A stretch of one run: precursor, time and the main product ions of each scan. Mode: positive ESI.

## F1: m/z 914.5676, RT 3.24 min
strong (>30%): 890.5750 914.5765
medium (5-30%): 184.0735 832.5670 854.5528 856.5613 872.5663 888.5635
weak (<5%): 890.5023

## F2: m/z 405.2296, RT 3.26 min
strong (>30%): 184.0732 323.2262 334.3169 341.2375 405.2272
medium (5-30%): 146.8723 148.8890 195.0358 198.1294 211.0304 216.1386 250.9951 257.2453 269.0036 296.2049 311.0145 313.2782 314.2144 317.2844 364.2537
weak (<5%): 86.0960 322.1569 388.2471

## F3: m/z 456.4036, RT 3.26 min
strong (>30%): 184.0733 341.2365 456.4051
medium (5-30%): 195.0365 257.2485 269.0042 317.2925 323.2253 332.2262 334.3072 355.2153 359.2484 405.2281 405.3378
weak (<5%): 85.0307 198.1273 200.1101 216.1391 230.1621 295.2954 311.0136 314.2069 334.3234 364.2546 397.3283 405.2733 405.3684

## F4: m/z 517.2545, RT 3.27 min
strong (>30%): 456.4052 517.2535
medium (5-30%): 184.0717 250.9907 269.0078 323.2257 323.3120 341.2357 355.2193 405.2323
weak (<5%): 232.9877 456.2832 478.3254 504.3573

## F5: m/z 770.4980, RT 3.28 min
strong (>30%): 714.4697 770.4952
medium (5-30%): 184.0730 629.4772 752.4831

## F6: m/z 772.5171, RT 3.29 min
strong (>30%): 772.5111
medium (5-30%): 184.0729 613.4799 714.4685 754.4998 770.4935
weak (<5%): 491.3749 531.4020 629.4749 631.4919 654.4102 712.4602 736.4920 752.4765

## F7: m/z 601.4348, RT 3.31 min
strong (>30%): 413.3199 601.4358
medium (5-30%): 59.0631 284.2956 336.2897 525.3721 543.3812

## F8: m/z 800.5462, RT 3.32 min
strong (>30%): 800.5387
medium (5-30%): 184.0731 601.4357 782.5284
weak (<5%): 413.3195 525.3665 543.3847 742.4767 764.5189

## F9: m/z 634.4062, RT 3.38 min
strong (>30%): 243.1224 392.2921 401.3406 634.4075
medium (5-30%): 169.0868 184.0721 294.3154 401.2016 493.3953 616.4023
weak (<5%): 149.1291 151.0740 289.2820 307.2968 323.0883 341.3016 365.3267 366.1260 383.3344 401.2631 401.3690

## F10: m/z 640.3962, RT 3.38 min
strong (>30%): 243.1211 634.4099 640.3993
medium (5-30%): 169.0879 184.0721 258.0887 341.3059 392.2936 401.3423 493.3888 499.3810 634.4852
weak (<5%): 307.3003

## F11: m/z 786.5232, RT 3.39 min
strong (>30%): 184.0730 752.4876 786.5239
medium (5-30%): 720.4832 728.4833

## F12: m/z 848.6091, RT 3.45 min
strong (>30%): 184.0732 790.5587 806.5540
medium (5-30%): 772.5499 812.5099 830.5327

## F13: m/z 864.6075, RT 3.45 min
strong (>30%): 184.0732 790.5596 806.5560 848.5506
medium (5-30%): 341.3048 772.5496 805.4523 830.5412 846.5553

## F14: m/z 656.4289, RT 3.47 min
strong (>30%): 284.2948 642.4107 656.4240
medium (5-30%): 251.1350 293.1765 392.2935 501.3971 515.4111 642.3633 642.4738

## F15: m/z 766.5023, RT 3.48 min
strong (>30%): 728.4863 766.5022
medium (5-30%): 184.0731 750.4690
weak (<5%): 567.4041 691.3962 748.4786

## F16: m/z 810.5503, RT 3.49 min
strong (>30%): 184.0728 616.1768 795.5013
medium (5-30%): 627.4603 651.4630 654.4830 669.4727 751.4537 766.5047 777.4938 792.4941
weak (<5%): 752.4833

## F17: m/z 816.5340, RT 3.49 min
strong (>30%): 184.0734 798.5613 810.5249
medium (5-30%): 616.1744 657.5034 669.4709 675.5122 751.4500 780.5254 792.4916 810.2070
weak (<5%): 627.4598

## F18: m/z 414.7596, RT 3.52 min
strong (>30%): 149.0233 184.0732 333.1734 351.1850 391.2875
medium (5-30%): 86.0991 163.0162 167.0337 185.0747 195.0337 196.0424 197.0406 225.0782 243.0890 274.9745 279.1569 313.2042 369.1922 373.0594 391.3412
weak (<5%): 256.9681 283.2637 361.3416 373.3719 391.3198

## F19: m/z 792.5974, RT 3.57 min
strong (>30%): 184.0732 772.5518 774.5561 790.5610
medium (5-30%): 185.0761 186.0777
weak (<5%): 773.5527 790.0607

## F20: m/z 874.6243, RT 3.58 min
strong (>30%): 184.0730 807.5604 856.5694
medium (5-30%): 719.4736 773.5565 798.5621 816.5709 838.5561
weak (<5%): 185.0764 506.3605 815.4456

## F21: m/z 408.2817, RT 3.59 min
strong (>30%): 366.2673 408.2794
medium (5-30%): 149.0241 184.0730 185.0753 346.2519 348.2617 348.3134 364.2584 391.2795
weak (<5%): 195.0345 195.1225 329.2935 390.3528

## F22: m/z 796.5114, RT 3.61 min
strong (>30%): 796.5232
medium (5-30%): 184.0727 737.4380 778.5189 788.5449
weak (<5%): 613.4459 613.4980 637.4832 655.4890 760.4875

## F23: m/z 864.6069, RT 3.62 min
strong (>30%): 806.5557 808.5609
medium (5-30%): 184.0728 846.5591

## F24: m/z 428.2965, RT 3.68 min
strong (>30%): 184.0733 367.3361 385.3475
medium (5-30%): 159.1161 213.1624 325.2878
weak (<5%): 173.1341 199.1467 255.2092 395.3152

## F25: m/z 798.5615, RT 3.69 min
strong (>30%): 184.0732 780.5362
medium (5-30%): 367.3363 385.3459 639.4928 657.5031 740.4899 762.5016 764.5236
weak (<5%): 739.4452

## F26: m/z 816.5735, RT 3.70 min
strong (>30%): 816.5706
medium (5-30%): 184.0737 798.5627 814.5610
weak (<5%): 716.4869 796.5485 813.9904

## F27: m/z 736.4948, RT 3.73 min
strong (>30%): 184.0734 595.4340 656.4290
medium (5-30%): 265.1440 392.2948 515.4059 656.4873 693.3458 718.4459
weak (<5%): 638.3967

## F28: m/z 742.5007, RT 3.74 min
strong (>30%): 736.4842 742.4999
medium (5-30%): 184.0728 724.4845
weak (<5%): 583.4443 595.4388 656.4254 718.4499

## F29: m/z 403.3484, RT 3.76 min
strong (>30%): 401.3434 403.3486
medium (5-30%): 365.3212 383.3322 385.3383

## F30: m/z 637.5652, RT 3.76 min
strong (>30%): 403.3492
medium (5-30%): 385.3377 401.3409 637.5657
weak (<5%): 184.0738

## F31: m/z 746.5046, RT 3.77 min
strong (>30%): 403.3488 637.5629 746.4963
medium (5-30%): 184.0743 401.3448 505.3870 587.4735 605.4753 637.4089 728.4946
weak (<5%): 244.1914 293.2109 313.2748 385.3351 401.3076 605.4427 637.4785 646.4051 688.4514

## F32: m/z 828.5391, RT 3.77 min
strong (>30%): 828.5381
medium (5-30%): 184.0738 810.5295
weak (<5%): 746.4974 792.5174 825.9171

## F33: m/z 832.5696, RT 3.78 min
strong (>30%): 832.5641
medium (5-30%): 184.0737 828.5394
weak (<5%): 185.0771 676.4556 688.4487 732.4781 744.4747 774.5328 796.5332 797.5538 798.5645 810.5305 814.5502 829.9336

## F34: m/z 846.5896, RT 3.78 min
strong (>30%): 184.0737 788.5443 832.5658
medium (5-30%): 620.3920 680.4117 686.4390 700.4539 702.4348 786.5272 828.5450
weak (<5%): 774.5275 843.8719

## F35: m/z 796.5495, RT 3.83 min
strong (>30%): 184.0733 778.5020 780.5164
medium (5-30%): 637.4807 655.4921 737.4459 760.4927
weak (<5%): 722.4706 762.5012

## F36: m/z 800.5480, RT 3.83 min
strong (>30%): 796.5379 800.5408
medium (5-30%): 184.0733 778.5051 782.5300
weak (<5%): 637.4819 742.5025 764.5223

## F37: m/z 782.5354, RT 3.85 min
strong (>30%): 764.5238 770.5274 782.5410
medium (5-30%): 184.0730
weak (<5%): 641.4758 724.4813

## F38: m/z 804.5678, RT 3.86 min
strong (>30%): 804.5622
medium (5-30%): 184.0732 764.5219 782.5346 786.5641
weak (<5%): 605.4780 621.4504 641.4773 645.4834 663.4982 745.4456 746.4995 802.0214

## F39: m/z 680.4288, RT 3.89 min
strong (>30%): 680.4275
medium (5-30%): 301.2883 319.2993 336.3267
weak (<5%): 184.0719 242.1526 336.2271 340.1337 341.3026 414.1637 582.4474 622.4127

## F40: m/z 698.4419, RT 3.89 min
strong (>30%): 680.4254 698.4403
medium (5-30%): 336.3260 557.4174

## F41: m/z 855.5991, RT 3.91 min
strong (>30%): 184.0728 814.5607 837.5731
medium (5-30%): 760.4908 796.5490 797.5272 819.5645
weak (<5%): 185.0761 852.8509

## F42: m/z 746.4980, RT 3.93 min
strong (>30%): 740.5216 746.4979
medium (5-30%): 184.0728 605.4775 676.4337

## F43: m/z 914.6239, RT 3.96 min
strong (>30%): 856.5701
medium (5-30%): 184.0730
weak (<5%): 838.5591

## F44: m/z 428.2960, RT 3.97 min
strong (>30%): 184.0729 331.2999 417.3339
medium (5-30%): 303.2693 330.2903 332.2212 341.3037 382.3247 385.3093 400.3334
weak (<5%): 86.0982 247.2398 269.1916 367.2944 372.3139 395.3204 415.3232

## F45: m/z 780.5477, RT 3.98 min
strong (>30%): 184.0729 762.5071 778.5017
medium (5-30%): 399.2526 540.2728 595.4351 597.4500 621.4890 639.4957 719.4266 721.4419 744.4948
weak (<5%): 637.4811

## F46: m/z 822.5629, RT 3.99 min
strong (>30%): 822.5547
medium (5-30%): 184.0728 780.5226 804.5535
weak (<5%): 399.2542 639.4956 663.4983 681.5073 762.5086 763.4650 786.5084

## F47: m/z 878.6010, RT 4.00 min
strong (>30%): 819.4805 852.5413
medium (5-30%): 184.0728 594.3774 695.4861 820.5500
weak (<5%): 640.3834

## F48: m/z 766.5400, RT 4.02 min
strong (>30%): 756.5206
medium (5-30%): 184.0728

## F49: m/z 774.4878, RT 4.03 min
strong (>30%): 184.0731 740.5234 756.5453 770.5314

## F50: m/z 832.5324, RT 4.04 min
strong (>30%): 184.0730 820.5490
medium (5-30%): 740.5247 756.5508 774.5388 814.5491
weak (<5%): 796.5240

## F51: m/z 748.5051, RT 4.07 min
strong (>30%): 399.3272 748.5016
medium (5-30%): 184.0732 607.4780
weak (<5%): 385.2687 399.2503 730.5273

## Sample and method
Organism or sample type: Rattus norvegicus
Preparation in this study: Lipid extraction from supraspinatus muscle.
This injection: material: supraspinatus muscle; time: 0 days after surgery; health: rotator cuff tear; setting: left shoulder
Title: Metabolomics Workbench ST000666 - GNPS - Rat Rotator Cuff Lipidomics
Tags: Metabolomics Workbench, ST000666, MS analysis
